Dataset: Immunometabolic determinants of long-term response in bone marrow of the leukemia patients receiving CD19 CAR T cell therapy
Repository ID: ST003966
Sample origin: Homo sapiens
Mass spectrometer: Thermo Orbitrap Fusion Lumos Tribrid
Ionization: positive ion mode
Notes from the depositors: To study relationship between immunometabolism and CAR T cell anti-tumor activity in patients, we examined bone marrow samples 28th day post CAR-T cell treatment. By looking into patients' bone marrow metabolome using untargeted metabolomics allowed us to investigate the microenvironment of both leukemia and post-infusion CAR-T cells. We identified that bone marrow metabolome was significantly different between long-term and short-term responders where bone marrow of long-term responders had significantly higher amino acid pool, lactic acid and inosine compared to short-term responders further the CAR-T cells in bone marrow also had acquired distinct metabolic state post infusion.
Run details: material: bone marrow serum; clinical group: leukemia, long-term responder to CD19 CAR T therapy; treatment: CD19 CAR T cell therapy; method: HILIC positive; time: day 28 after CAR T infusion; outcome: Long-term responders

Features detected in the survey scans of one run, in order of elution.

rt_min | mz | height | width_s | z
6.30 | 162.1124 | 1.8e5 | 5 | -
6.31 | 111.0553 | 4.2e5 | 7 | -
6.31 | 89.0709 | 4.1e5 | 8 | -
6.31 | 105.0656 | 2.8e5 | 3 | -
6.31 | 554.9050 | 2.0e5 | 9 | -
6.31 | 154.0863 | 1.7e5 | 13 | -
6.32 | 83.0604 | 8.4e5 | 9 | -
6.32 | 377.1664 | 3.3e5 | 44 | -
6.32 | 239.1490 | 3.1e5 | 31 | 1
6.32 | 85.0284 | 1.9e5 | 4 | -
6.33 | 118.0862 | 1.7e6 | 9 | -
6.33 | 362.0888 | 1.3e6 | 6 | 1
6.33 | 245.9827 | 9.5e5 | 5 | -
6.33 | 252.0197 | 5.8e5 | 25 | 1
6.33 | 89.0345 | 4.4e5 | 8 | -
6.33 | 211.1441 | 3.6e5 | 15 | -
6.33 | 496.3397 | 2.9e5 | 28 | -
6.33 | 267.9645 | 2.9e5 | 5 | -
6.33 | 289.0409 | 2.6e5 | 4 | -
6.33 | 165.9829 | 2.5e5 | 4 | -
6.33 | 283.0328 | 2.2e5 | 5 | -
6.33 | 187.1442 | 2.0e5 | 10 | -
6.33 | 113.0458 | 1.9e5 | 14 | -
6.34 | 245.0769 | 1.4e6 | 4 | 1
6.34 | 209.0557 | 6.2e5 | 4 | 1
6.34 | 88.0757 | 5.4e5 | 22 | -
6.34 | 264.2686 | 3.4e5 | 3 | 1
6.34 | 210.9931 | 3.3e5 | 25 | -
6.34 | 116.0818 | 2.8e5 | 13 | -
6.34 | 266.1387 | 2.7e5 | 18 | -
6.34 | 155.0451 | 2.3e5 | 4 | -
6.34 | 412.2847 | 2.3e5 | 5 | 1
6.34 | 445.1774 | 1.8e5 | 40 | -
6.34 | 179.0452 | 1.6e5 | 3 | -
6.35 | 380.2559 | 9.2e5 | 3 | 1
6.35 | 96.0808 | 3.1e5 | 4 | -
6.35 | 87.0553 | 2.7e5 | 9 | -
6.35 | 402.2366 | 1.8e5 | 4 | -
6.35 | 466.3162 | 1.7e5 | 5 | -
6.35 | 430.2952 | 1.6e5 | 5 | -
6.36 | 126.1364 | 7.3e5 | 4 | 1
6.36 | 115.0866 | 6.0e5 | 5 | -
6.36 | 105.0659 | 5.9e5 | 5 | 1
6.36 | 294.1338 | 3.4e5 | 20 | -
6.37 | 414.3004 | 1.5e6 | 4 | 1
6.37 | 278.1387 | 5.6e5 | 28 | 1
6.37 | 399.2506 | 5.0e5 | 28 | -
6.37 | 454.2927 | 4.4e5 | 4 | 1
6.37 | 97.0760 | 3.6e5 | 26 | -
6.37 | 339.1329 | 3.3e5 | 4 | -
6.37 | 204.0866 | 2.9e5 | 10 | -
6.37 | 449.3373 | 2.0e5 | 3 | -
6.37 | 225.1599 | 2.0e5 | 19 | -
6.37 | 238.1438 | 1.7e5 | 24 | -
6.37 | 382.2715 | 1.7e5 | 4 | -
6.37 | 226.1803 | 1.6e5 | 29 | -
6.38 | 81.0447 | 4.2e5 | 8 | -
6.38 | 144.0655 | 2.7e5 | 7 | -
6.38 | 228.1960 | 2.2e5 | 29 | -
6.38 | 308.2797 | 2.0e5 | 33 | -
6.38 | 202.1802 | 1.8e5 | 20 | -
6.39 | 256.1180 | 1.4e6 | 4 | 1
6.39 | 83.0603 | 8.9e5 | 5 | 1
6.39 | 124.0869 | 7.4e5 | 4 | -
6.39 | 206.1400 | 6.0e5 | 12 | -
6.39 | 89.0709 | 5.6e5 | 7 | -
6.39 | 246.1086 | 4.2e5 | 4 | -
6.39 | 152.0706 | 3.8e5 | 16 | -
6.39 | 165.1134 | 2.4e5 | 14 | -
6.39 | 80.9478 | 1.8e5 | 15 | -
6.39 | 285.0945 | 1.7e5 | 40 | -
6.39 | 112.0617 | 1.7e5 | 16 | -
6.40 | 89.0345 | 1.1e6 | 4 | -
6.40 | 244.0792 | 8.3e5 | 15 | -
6.40 | 114.0662 | 5.0e5 | 6 | -
6.40 | 197.1284 | 4.4e5 | 14 | 1
6.40 | 192.1019 | 3.7e5 | 4 | -
6.41 | 126.1364 | 7.0e5 | 5 | -
6.41 | 378.2403 | 5.8e5 | 4 | 1
6.41 | 262.2530 | 2.0e5 | 4 | -
6.42 | 125.1073 | 9.9e5 | 20 | -
6.42 | 207.1240 | 4.3e5 | 12 | -
6.42 | 490.2803 | 1.7e5 | 26 | -
6.43 | 89.0345 | 1.5e6 | 3 | -
6.44 | 191.0849 | 8.7e5 | 5 | 1
6.44 | 170.1175 | 2.3e5 | 3 | -
6.45 | 83.0603 | 9.3e5 | 10 | -
6.45 | 121.0839 | 4.1e5 | 2 | -
6.45 | 257.2264 | 2.6e5 | 4 | -
6.45 | 124.0757 | 1.7e5 | 5 | -
6.46 | 140.0019 | 1.3e6 | 15 | -
6.46 | 181.0285 | 8.6e5 | 14 | 1
6.46 | 124.0869 | 7.7e5 | 5 | -
6.46 | 139.1230 | 3.4e5 | 24 | -
6.46 | 291.2532 | 2.4e5 | 43 | -
6.46 | 162.9070 | 1.6e5 | 9 | -
6.47 | 217.1047 | 2.5e5 | 5 | -
6.47 | 76.0757 | 1.7e5 | 3 | -
6.48 | 118.0651 | 6.3e5 | 2 | -
6.49 | 119.0683 | 6.2e5 | 2 | -
